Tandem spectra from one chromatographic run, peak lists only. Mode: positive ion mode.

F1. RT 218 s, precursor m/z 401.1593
m/z	Intensity
167.0680	46
203.0639	14
217.0843	76
239.0709	12
247.0909	24
271.0992	25
275.1180	11
293.0878	12
315.0857	12
319.0959	13
320.1020	11
323.1244	13
330.1048	20
331.1160	50
351.1239	12
365.2308	11
367.2068	18
371.1481	17
383.1436	75
384.1533	13
399.1909	20
401.1634	100

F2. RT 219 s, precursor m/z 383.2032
m/z	Intensity
95.0443	12
109.0627	12
123.0410	15
133.0990	12
167.0668	31
167.1094	41
177.0923	17
183.0929	16
209.1570	12
212.1265	19
248.0828	12
259.0770	13
263.1917	14
264.1680	14
266.1254	13
267.1219	15
321.2069	12
351.1137	14
363.2281	15
366.1857	12
381.1856	58
383.2047	100

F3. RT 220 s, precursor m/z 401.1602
m/z	Intensity
93.0698	47
95.0519	59
97.0676	47
99.0417	49
106.0797	49
159.0770	54
167.0724	53
181.0488	49
199.1463	49
215.0861	49
217.0821	75
218.1368	49
238.0951	47
241.1387	48
241.1711	47
308.1133	50
323.0953	56
323.1224	60
367.2133	65
368.2108	49
383.1451	100
399.1942	79

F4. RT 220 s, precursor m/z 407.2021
m/z	Intensity
101.0607	8
118.0480	6
125.0622	3
162.1071	4
165.1032	3
167.1096	3
181.0855	4
197.0574	4
213.0700	3
215.1248	6
218.1156	3
233.1158	4
251.1284	21
293.1365	8
370.2130	3
388.2253	5
389.1854	7
391.2176	4
391.2562	3
405.1871	5
405.2224	9
407.2022	100

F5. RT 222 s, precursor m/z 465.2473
m/z	Intensity
167.0683	18
174.0964	27
177.1192	16
181.0828	16
193.0910	16
217.1442	17
225.1054	18
245.1566	15
249.1475	18
251.1289	29
281.1487	29
283.1763	27
307.1452	26
311.2455	17
394.2086	16
413.2238	16
431.2486	20
445.2427	16
447.2546	20
463.2345	42
463.2745	22
465.2467	100

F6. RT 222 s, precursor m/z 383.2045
m/z	Intensity
109.0659	20
121.0378	21
123.0439	37
205.0666	26
205.1207	26
211.1299	28
224.1139	29
251.1263	30
251.1722	22
289.1859	24
308.1439	23
329.2125	21
337.1661	23
347.2260	47
363.1994	23
365.2323	38
367.2540	23
367.2847	22
368.2746	31
381.1902	42
381.2264	85
383.2039	100

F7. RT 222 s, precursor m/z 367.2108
m/z	Intensity
99.0453	39
107.0898	15
109.0672	11
110.0711	10
117.0917	44
137.0986	10
165.0907	23
175.1335	24
176.1419	17
183.1019	11
225.1086	25
226.1121	9
267.1529	12
285.1703	9
313.1810	15
331.1941	17
349.1968	17
351.2285	12
365.1339	42
365.1891	49
365.2286	20
367.2073	100

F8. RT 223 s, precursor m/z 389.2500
m/z	Intensity
123.0838	3
137.0615	2
153.0968	2
181.0490	2
195.0687	3
205.1239	2
217.1579	3
243.1795	3
244.0552	2
248.0828	2
249.0749	3
287.0652	2
295.0941	4
301.1499	3
340.1270	2
351.1197	3
357.1284	3
359.1432	3
369.1331	5
371.1478	4
387.1323	10
389.2523	100

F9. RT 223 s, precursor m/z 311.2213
m/z	Intensity
86.0960	17
95.0863	18
107.0482	17
119.0813	19
125.1005	58
135.1189	26
136.1167	25
139.1051	18
143.1043	18
147.0489	38
152.1090	18
179.1006	21
193.1247	25
201.0901	19
207.1504	22
258.1934	20
275.2025	46
291.2021	26
293.2069	100
294.2177	42
309.2262	95
311.2206	62

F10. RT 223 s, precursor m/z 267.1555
m/z	Intensity
85.0620	6
109.1021	5
127.1130	5
129.0869	3
139.1065	7
171.0394	4
171.1340	6
177.1215	2
191.0992	6
209.1094	3
217.0738	5
222.1154	6
223.1266	4
225.1009	4
230.1651	6
245.1143	5
249.1496	5
250.1434	3
251.1537	11
251.2319	3
265.1365	3
267.1540	100

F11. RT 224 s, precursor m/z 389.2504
m/z	Intensity
95.0497	2
141.0883	2
149.0276	2
159.0985	2
163.0823	3
169.0563	3
191.0735	2
199.1480	2
209.1502	4
213.1816	2
245.1205	3
252.1675	3
271.1165	2
319.0900	2
351.1263	3
353.2346	2
359.2047	2
369.2264	3
371.1787	3
372.2297	2
387.1408	3
389.2494	100

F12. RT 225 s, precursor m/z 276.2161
m/z	Intensity
79.0189	11
87.0443	25
107.0445	17
109.0648	15
115.0395	15
121.1036	10
131.0831	14
133.1008	15
174.1358	11
177.0891	15
185.1138	11
189.1225	12
191.0993	20
195.1373	14
203.1336	16
215.1368	14
230.0009	19
243.1596	10
247.1169	13
249.1256	15
259.1762	10
276.2134	100

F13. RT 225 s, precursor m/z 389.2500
m/z	Intensity
111.0418	4
163.0726	3
173.0818	4
183.0631	5
191.0638	3
197.1114	6
227.1290	5
237.1140	6
263.0957	4
287.1743	3
296.0982	4
312.1376	3
328.1064	4
333.1622	6
335.2570	4
351.2518	4
372.2783	4
373.1863	5
387.1584	5
387.1795	5
387.2307	11
389.2514	100

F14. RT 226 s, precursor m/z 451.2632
m/z	Intensity
107.0511	9
125.0981	10
127.0716	7
161.0610	7
162.1033	8
165.0961	7
189.0890	7
201.1138	7
245.1342	11
263.1350	7
267.1591	8
299.0892	11
331.1263	9
335.1729	8
353.1741	9
381.2316	7
431.2333	19
433.2588	17
449.2090	9
449.2479	43
449.2936	14
451.2648	100

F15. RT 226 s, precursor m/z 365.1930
m/z	Intensity
82.0714	15
95.0488	13
99.0441	25
117.0900	17
167.0711	21
182.1077	15
183.1041	19
201.1249	17
204.1021	12
207.1040	14
211.1014	16
214.1418	16
221.1169	13
249.1519	14
257.0961	16
267.1540	18
274.2121	12
307.2022	19
346.2034	19
349.2080	22
363.1925	33
365.1891	100

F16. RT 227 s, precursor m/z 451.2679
m/z	Intensity
104.0701	6
123.0788	6
133.0883	6
151.1102	6
207.1026	7
212.1035	6
216.1109	6
225.0513	7
237.1061	7
267.1542	10
270.1719	6
288.9283	7
289.1837	6
299.0877	7
333.1757	8
405.2529	7
432.2351	7
434.2304	5
435.1626	6
449.2145	16
449.2480	50
451.2639	100

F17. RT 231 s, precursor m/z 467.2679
m/z	Intensity
139.0473	12
163.1064	8
167.0668	9
176.0772	6
177.1266	7
180.1164	6
193.1249	6
250.1500	6
251.1272	8
263.1617	7
280.1618	7
346.1642	7
399.2296	6
413.2343	7
447.1949	6
447.2231	7
448.2257	7
448.2580	7
449.2542	7
465.2065	11
465.2490	33
467.2665	100

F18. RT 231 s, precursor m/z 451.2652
m/z	Intensity
185.0844	8
197.0809	5
213.1125	8
219.1438	6
227.1248	12
231.0669	5
231.1263	7
233.1160	5
235.1295	6
251.1716	7
252.1333	6
253.1455	10
267.0872	6
268.2005	6
275.1031	5
277.1468	7
309.1488	5
335.1773	7
393.2213	6
411.1049	6
449.2502	43
451.2646	100

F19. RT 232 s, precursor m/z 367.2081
m/z	Intensity
93.0687	19
113.0975	12
121.0360	11
137.0940	11
139.1104	10
162.0631	12
221.1185	11
227.1413	10
248.0805	10
252.1267	10
264.2398	16
293.0828	16
301.2088	10
309.1810	10
319.1800	11
320.1911	10
337.1032	19
349.1976	18
365.1320	30
365.1963	72
365.2359	30
367.2071	100

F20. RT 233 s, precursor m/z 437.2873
m/z	Intensity
105.0736	2
116.0681	2
123.0855	3
137.0948	2
139.1149	3
151.1125	3
167.0635	2
197.0783	3
209.0861	2
233.0833	3
246.0743	2
269.1924	2
291.2008	2
298.1049	3
319.2020	3
335.2223	3
418.2613	2
419.2370	2
419.2824	6
435.2383	14
435.2675	8
437.2858	100

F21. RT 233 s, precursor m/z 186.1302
m/z	Intensity
83.0882	19
89.0422	17
97.0657	12
97.0979	24
111.0799	46
125.0972	81
127.0939	32
135.0764	14
139.0827	41
157.1174	15
163.1126	100
181.1287	33
186.1301	52

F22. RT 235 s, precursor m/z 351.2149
m/z	Intensity
95.0496	5
97.1036	4
143.1017	4
183.1029	10
191.1065	6
203.1000	4
210.1289	4
231.1508	5
231.2166	4
232.0989	5
251.1257	12
253.1093	4
267.1648	5
277.2219	5
292.1994	4
293.1754	6
307.1872	4
333.2094	5
335.2263	4
349.1570	5
349.1951	37
351.2125	100

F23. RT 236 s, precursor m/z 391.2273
m/z	Intensity
97.1039	58
141.0908	34
163.1084	32
177.0867	29
189.1204	31
203.1244	45
204.1304	29
217.1480	27
227.0537	27
245.1331	40
253.0809	36
255.0417	27
261.1470	28
263.1456	32
270.1891	28
283.1500	54
318.1270	28
353.1255	32
373.2113	68
374.2198	100
389.1920	77
389.2301	60

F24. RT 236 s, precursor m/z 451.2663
m/z	Intensity
128.0778	6
133.0876	9
189.0570	7
193.1185	7
200.0845	6
207.0657	7
212.1457	8
225.1162	9
227.1227	6
243.1618	7
251.1346	9
265.1482	6
267.1418	7
279.1566	13
351.2089	7
364.1375	7
393.2337	13
431.2534	8
433.2454	10
434.2503	6
449.2497	76
451.2646	100

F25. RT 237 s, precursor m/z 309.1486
m/z	Intensity
119.0828	17
133.0648	18
134.0695	11
138.0621	11
141.0495	11
147.0782	11
163.1111	22
179.0669	13
185.1127	13
198.0659	16
211.0890	11
223.1331	11
229.0835	35
235.0850	16
251.1733	14
255.1017	16
266.1259	11
267.1037	13
292.1984	19
293.2130	28
307.1869	20
309.1476	100

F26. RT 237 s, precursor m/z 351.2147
m/z	Intensity
99.0453	3
138.0878	4
141.0937	5
156.0956	4
177.1386	4
185.0687	4
195.1020	4
209.1128	4
219.0683	7
223.1391	5
233.1079	6
243.1327	3
251.1294	7
257.1548	6
261.0446	4
292.1530	3
293.1782	4
315.1961	5
333.1986	13
335.2177	5
349.2023	17
351.2130	100

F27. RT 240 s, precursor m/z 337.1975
m/z	Intensity
106.0370	4
111.0803	4
139.0493	5
149.0999	4
162.1286	3
181.0438	5
183.0999	5
191.1076	3
193.1235	4
219.1371	3
235.1611	3
275.1978	5
277.1709	3
278.0816	3
279.2509	3
280.2372	3
293.1527	4
302.1459	3
311.1375	3
335.1819	12
335.2166	7
337.1982	100

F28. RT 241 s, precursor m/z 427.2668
m/z	Intensity
95.0488	12
99.0466	20
109.0648	17
111.0809	19
125.0936	12
131.0845	14
142.0997	16
197.1370	12
199.1471	12
208.1411	14
211.1282	13
221.1579	14
223.0959	18
226.1244	15
248.1431	12
324.1236	12
325.1330	14
333.2101	11
339.0227	13
343.3035	12
425.2486	20
427.2626	100

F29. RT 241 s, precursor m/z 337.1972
m/z	Intensity
95.0819	8
97.0630	4
143.0686	4
152.0689	4
163.1183	4
173.1267	4
179.1095	4
183.0953	9
199.1319	4
219.1805	4
223.0987	5
225.0708	4
229.1624	4
249.1443	6
264.1214	4
275.1303	6
301.2333	5
307.0935	4
319.2399	5
335.1727	11
335.2173	6
337.1984	100

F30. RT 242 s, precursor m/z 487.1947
m/z	Intensity
133.0663	5
178.0623	7
245.0799	4
261.1072	11
325.1419	100
326.1483	20

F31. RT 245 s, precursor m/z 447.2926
m/z	Intensity
127.0756	1
133.0782	1
139.0487	1
174.1228	1
190.1123	1
193.0916	2
227.1221	1
241.1031	1
243.1252	1
273.1505	1
287.1625	1
294.0949	1
311.1835	1
319.1866	1
331.0699	1
349.1868	2
376.2680	1
410.2557	2
413.2101	2
428.2630	1
445.2896	2
447.2900	100

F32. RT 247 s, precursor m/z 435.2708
m/z	Intensity
87.0430	3
149.0555	3
165.0967	3
167.0684	6
169.0879	3
189.1210	4
208.0781	3
240.1782	3
247.1925	3
251.1181	3
253.1118	3
317.1796	4
319.1516	5
335.1832	4
337.0789	3
377.2068	4
377.2348	5
401.2099	3
417.2638	7
419.2234	3
433.2421	10
435.2706	100

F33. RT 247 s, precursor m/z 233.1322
m/z	Intensity
92.0565	14
105.0679	54
156.0763	25
159.0830	27
188.0658	24
205.9854	13
218.1070	38
233.1285	100

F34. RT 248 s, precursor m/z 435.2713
m/z	Intensity
99.0408	2
121.0642	2
128.0598	3
167.0692	4
173.0925	4
183.0651	3
193.1234	2
197.1027	3
209.0746	2
209.1038	3
235.0884	3
246.1313	2
251.1256	3
263.1604	3
272.2146	2
317.1660	3
319.1516	5
335.1878	2
417.2635	5
433.2207	5
433.2510	12
435.2709	100

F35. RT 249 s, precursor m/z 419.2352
m/z	Intensity
107.0872	21
123.0408	22
167.0629	22
167.1013	28
181.0554	51
189.1409	20
191.0774	34
193.0889	23
217.0824	20
217.1371	28
243.1219	23
245.1305	21
265.1102	27
292.0925	24
369.2379	21
388.2471	20
401.1695	21
401.2439	22
402.2295	21
403.1266	25
417.1672	45
417.2194	100

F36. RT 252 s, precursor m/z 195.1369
m/z	Intensity
81.0719	40
95.0852	29
98.0598	25
125.0966	28
135.1091	20
139.0707	26
149.1356	27
159.1198	22
182.0592	16
195.1346	100

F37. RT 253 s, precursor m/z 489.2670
m/z	Intensity
167.0644	57
183.1068	40
187.1383	38
191.1143	46
209.1150	38
221.0791	38
221.1573	38
227.1276	95
245.1382	83
251.1296	43
267.1675	40
271.0378	40
283.1505	91
301.1618	77
335.1772	35
435.2469	62
453.2473	100
455.2924	41
471.2662	99
472.2526	57
487.2430	35
487.2884	54

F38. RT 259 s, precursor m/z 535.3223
m/z	Intensity
105.0724	5
127.0732	8
133.0841	4
161.0970	4
222.1127	5
237.1100	4
247.1821	4
251.1315	5
309.1624	8
317.1790	4
320.1514	4
323.1431	5
338.3488	5
356.3589	4
360.2116	4
419.2450	8
477.2922	5
519.2637	5
533.2006	4
533.2680	8
533.3158	19
535.3182	100

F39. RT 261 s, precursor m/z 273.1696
m/z	Intensity
105.0656	10
107.0515	15
135.0852	11
135.1140	12
157.0805	8
185.1142	18
187.1289	15
191.1348	14
193.0838	14
203.1266	10
227.1312	11
228.1419	13
230.2148	7
245.1368	100
246.1398	13
247.1292	16
271.2645	11

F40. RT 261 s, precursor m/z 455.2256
m/z	Intensity
117.0710	5
121.1021	7
125.0960	5
143.1054	3
161.0934	3
164.0719	3
189.1272	5
193.1474	4
202.1533	3
204.0335	3
222.1249	4
238.1710	3
239.1583	4
254.1959	3
261.1074	3
328.2446	4
333.1750	3
386.0384	3
435.2899	3
437.3214	3
453.2146	3
455.2229	100

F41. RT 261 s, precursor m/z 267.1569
m/z	Intensity
124.9908	11
125.1010	11
126.0550	5
139.0715	8
149.0946	5
153.0894	10
162.1323	10
165.1254	10
167.1048	6
193.1136	5
197.1131	6
209.1156	12
217.0393	2
219.1754	9
231.1092	8
231.1410	6
237.2214	7
249.1448	9
251.1357	6
251.2129	5
267.1564	100

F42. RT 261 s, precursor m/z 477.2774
m/z	Intensity
102.0685	14
125.0924	10
127.0730	17
143.1081	11
157.1036	10
193.1582	12
211.1317	22
233.0930	15
235.0979	10
239.1001	11
255.1671	16
267.1593	23
277.1536	11
303.1726	11
323.2344	12
361.2130	12
457.2455	12
459.2266	12
459.2682	21
474.2387	10
475.2633	58
477.2774	100

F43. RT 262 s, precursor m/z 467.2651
m/z	Intensity
89.0605	23
98.9751	22
101.0559	29
139.1078	53
151.0700	22
153.0923	25
164.0747	24
165.0930	19
177.1242	20
211.0934	22
251.1235	47
266.1464	23
266.1738	24
268.1858	20
279.2108	20
293.1375	21
335.1788	19
389.2234	22
407.2288	31
434.2591	33
465.2644	93
467.2600	100

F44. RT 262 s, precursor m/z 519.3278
m/z	Intensity
105.0695	11
121.1002	10
135.1124	9
145.0956	16
161.0668	9
173.0791	10
179.0687	10
181.0509	10
191.0703	10
211.0950	9
229.1415	10
235.0946	9
249.1429	11
251.1341	10
258.1911	12
365.2315	13
423.2733	9
471.3152	9
500.3405	10
501.3427	12
517.2958	25
519.3279	100

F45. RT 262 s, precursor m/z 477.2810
m/z	Intensity
111.0755	14
125.0951	18
137.0615	15
152.0766	11
159.1179	14
161.0908	12
165.1315	14
175.1121	17
185.0987	12
211.1250	27
233.0836	19
247.1237	11
262.1152	12
265.0704	11
279.1515	14
295.1581	10
303.1581	15
358.1892	11
417.2527	13
475.2696	85
475.3146	25
477.2801	100

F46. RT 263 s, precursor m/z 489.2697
m/z	Intensity
119.0857	42
126.0971	35
143.1029	25
167.0659	25
167.1061	53
173.1015	28
179.1059	28
209.1128	49
220.1885	25
223.0948	25
227.1265	100
245.1346	93
246.1211	29
252.1298	35
283.1587	53
315.1628	26
333.1674	28
453.2455	86
471.2629	91
486.2968	27
487.2227	31
487.2654	42

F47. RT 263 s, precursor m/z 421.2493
m/z	Intensity
95.0858	17
121.0359	13
171.0963	13
176.1512	14
179.1034	16
203.1361	29
217.1511	25
221.0826	15
227.1300	30
231.1598	13
237.1140	18
245.1454	20
249.1158	18
259.1505	14
260.1578	19
341.1720	15
375.2099	14
386.2224	14
401.2489	27
403.2485	15
419.2435	100
421.2509	48

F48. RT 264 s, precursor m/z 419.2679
m/z	Intensity
104.0747	23
165.0875	21
181.0553	25
195.1362	45
196.1425	31
209.1103	27
217.1495	27
249.1327	21
259.1506	33
260.1469	25
263.0891	21
281.1324	22
302.1821	20
311.2272	22
356.2472	27
367.2140	21
382.2599	21
400.2323	21
403.2336	23
417.1602	28
417.2198	100
417.2612	42

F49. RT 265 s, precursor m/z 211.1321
m/z	Intensity
81.0392	4
99.0417	17
105.0362	24
109.1027	20
119.0839	25
166.1106	7
169.1254	16
175.1136	19
176.1477	17
193.1317	19
194.1272	15
211.1290	100

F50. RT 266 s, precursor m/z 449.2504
m/z	Intensity
93.0688	8
121.0356	12
145.1275	6
153.0866	6
156.0767	13
167.1088	9
182.1275	8
193.1120	9
211.1687	6
229.1588	7
251.2109	6
265.1363	8
267.1232	7
267.1567	6
300.1317	6
309.1642	10
429.2943	7
431.2666	8
433.2530	8
447.2369	15
447.3082	7
449.2512	100

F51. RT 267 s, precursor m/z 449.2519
m/z	Intensity
91.0527	12
93.0708	7
139.0494	9
169.0869	8
179.1072	7
191.1024	8
193.1199	8
208.1047	8
211.1317	13
255.1605	7
280.1954	8
307.1458	13
333.1612	9
335.1682	8
351.1752	12
351.2189	10
431.2534	11
431.2766	8
435.2458	11
447.2334	12
447.2921	10
449.2578	100

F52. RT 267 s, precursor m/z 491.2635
m/z	Intensity
107.0814	11
122.1032	11
135.0796	11
135.1183	11
167.0773	13
173.1423	13
179.0728	22
182.0884	11
215.1129	12
221.1225	11
223.0912	15
227.1349	12
261.0353	11
265.0969	11
313.1815	11
335.1822	19
437.2693	11
471.2514	17
472.2564	14
489.2468	31
489.2831	30
491.2596	100

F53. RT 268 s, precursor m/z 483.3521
m/z	Intensity
91.0517	32
99.0450	37
107.0837	41
117.0918	100
169.1132	28
175.1306	41
219.1522	29
232.0733	29
233.1763	80
234.1751	32
245.1397	27
247.1581	28
293.1850	39
295.1387	29
351.1859	34
383.2094	30
435.2779	28
464.2696	28
465.2488	43
467.2838	29
481.2388	48
481.2781	44

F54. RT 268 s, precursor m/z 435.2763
m/z	Intensity
121.1011	6
161.1053	6
181.0532	6
199.1590	8
213.1203	10
233.1494	8
249.1418	8
255.2263	12
265.0743	7
267.0933	6
276.1805	7
277.2122	7
289.1504	6
293.1368	6
295.1872	11
319.1948	8
401.2745	11
415.1669	6
419.2576	7
433.2145	17
433.2603	31
435.2719	100

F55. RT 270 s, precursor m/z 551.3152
m/z	Intensity
89.0581	11
159.1145	10
168.0641	9
173.0986	9
184.0761	25
227.1320	9
227.1686	10
245.1425	13
249.1108	11
282.1628	10
292.2398	9
295.1185	11
305.1805	10
333.1995	11
335.1801	19
359.1432	9
365.1783	12
496.2943	9
548.3509	14
549.3055	56
549.3780	29
551.3199	100

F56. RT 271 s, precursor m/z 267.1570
m/z	Intensity
99.0808	9
107.0824	9
161.0945	6
176.1468	3
191.1063	5
192.1023	5
204.0768	8
207.1413	7
216.1815	5
231.1353	3
239.0820	8
249.1071	6
249.1555	7
249.1883	7
250.1823	4
267.1581	100

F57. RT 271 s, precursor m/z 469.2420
m/z	Intensity
83.0863	14
111.0828	21
133.0981	12
143.0647	13
173.1308	11
177.0884	12
179.1031	12
180.1097	13
193.1189	14
195.0643	16
195.1101	12
227.1365	14
259.0818	12
267.1213	15
280.1596	15
307.1501	12
323.1783	12
433.2902	19
435.2676	12
453.2583	13
467.2599	47
469.2418	100

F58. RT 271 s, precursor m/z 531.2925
m/z	Intensity
95.0833	60
121.1011	63
123.0807	59
127.0767	60
138.1014	64
139.0751	88
145.1021	62
149.1297	63
174.0532	68
223.1097	72
240.1515	94
269.1549	60
293.1733	79
317.1761	70
349.1981	67
377.1872	83
420.1678	62
477.2982	100
497.3081	68
498.2455	62
529.2273	65
529.2925	62

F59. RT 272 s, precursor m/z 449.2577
m/z	Intensity
97.1043	42
105.0695	47
109.0605	80
123.0792	53
139.0493	42
165.0890	41
186.1499	39
193.1176	52
227.1261	100
241.1589	48
245.1397	69
259.1533	62
259.1831	41
291.1543	92
359.2475	41
365.2327	59
368.2701	50
390.2514	42
411.2334	46
429.2015	44
429.2485	67
447.2371	88

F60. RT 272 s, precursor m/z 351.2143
m/z	Intensity
87.0579	6
111.0786	7
139.0748	6
156.0916	8
165.0900	6
179.1034	6
187.1091	7
199.0274	8
209.1132	10
209.1524	6
225.1181	7
227.0966	6
249.1509	7
251.1671	6
293.1737	10
306.2071	7
332.1990	9
333.1703	7
335.1790	8
336.2288	6
349.1963	35
351.2124	100

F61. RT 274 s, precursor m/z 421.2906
m/z	Intensity
113.0611	7
143.1074	6
161.1318	7
167.0676	8
175.1118	5
181.1272	8
189.1243	6
218.1615	5
221.0952	7
251.1275	6
263.1628	5
269.1008	5
295.3702	6
325.2002	6
361.2307	12
385.1942	6
385.2554	6
393.1471	8
403.2821	21
419.2383	28
419.2629	19
421.2921	100

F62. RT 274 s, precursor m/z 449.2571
m/z	Intensity
141.1578	18
151.1092	20
155.1027	20
163.1157	21
191.1080	19
195.1046	19
199.0937	18
223.0877	20
234.1648	23
239.1352	20
265.1316	16
273.1824	19
277.1737	19
287.1604	17
290.1720	30
319.2314	17
326.7696	17
335.1784	20
391.2601	18
430.2722	19
447.2472	79
449.2505	100

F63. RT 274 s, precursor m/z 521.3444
m/z	Intensity
105.0687	9
113.1335	7
173.0880	8
182.1223	7
186.0814	7
193.1193	6
221.1494	6
223.0860	10
271.1308	9
277.1772	8
279.1501	9
318.1752	8
318.2195	6
321.1759	7
363.1688	8
396.1983	7
406.2058	6
461.2796	6
480.2314	6
519.2932	30
519.3210	41
521.3395	100

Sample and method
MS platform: maXis
Run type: blank
Data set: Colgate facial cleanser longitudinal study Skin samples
